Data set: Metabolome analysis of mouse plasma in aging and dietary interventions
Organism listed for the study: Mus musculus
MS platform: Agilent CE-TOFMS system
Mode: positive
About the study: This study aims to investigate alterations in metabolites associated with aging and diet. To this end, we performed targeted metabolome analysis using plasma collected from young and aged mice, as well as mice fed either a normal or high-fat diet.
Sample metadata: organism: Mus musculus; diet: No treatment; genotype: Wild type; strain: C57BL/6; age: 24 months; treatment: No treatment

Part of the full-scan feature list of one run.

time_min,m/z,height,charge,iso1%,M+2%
50.52,93.092,5.2e3,-,-,-
50.53,311.260,4.1e3,-,-,-
50.57,182.032,3.1e3,-,-,-
50.58,66.469,5.6e3,-,-,-
50.58,487.365,3.0e3,-,-,-
50.59,67.271,2.7e3,-,-,-
50.60,93.088,4.6e3,-,-,-
50.61,195.116,6.5e3,-,-,-
50.61,64.984,2.7e3,-,-,-
50.63,66.780,3.8e3,-,-,-
50.63,67.294,2.6e3,-,-,-
50.67,66.159,1.3e4,-,-,-
50.67,182.037,3.0e3,-,-,-
50.68,66.921,3.5e3,-,-,-
50.68,67.021,3.4e3,-,-,-
50.69,66.690,4.3e3,-,-,-
50.75,68.021,3.8e3,-,-,-
50.76,133.035,1.3e4,-,-,-
50.76,153.030,6.6e3,-,-,-
50.77,55.037,1.0e4,-,-,-
50.77,87.080,3.0e3,-,-,-
50.78,66.014,9.0e3,-,-,-
50.78,75.080,6.1e3,-,-,-
50.79,125.039,3.0e3,-,-,-
50.80,182.032,2.8e3,-,-,-
50.82,66.277,7.6e3,-,-,-
50.82,68.015,4.3e3,-,-,-
50.82,64.980,2.8e3,-,-,-
50.85,153.035,6.9e3,-,-,-
50.85,182.037,3.2e3,-,-,-
50.86,134.997,5.8e3,-,-,-
50.86,66.601,4.9e3,-,-,-
50.86,93.053,4.7e3,-,-,-
50.88,66.756,4.1e3,-,-,-
50.91,93.092,5.5e3,-,-,-
50.91,487.357,2.9e3,-,-,-
50.95,93.053,5.1e3,-,-,-
50.95,413.330,3.2e3,-,-,-
50.97,93.050,5.0e3,-,-,-
50.97,93.088,4.7e3,-,-,-
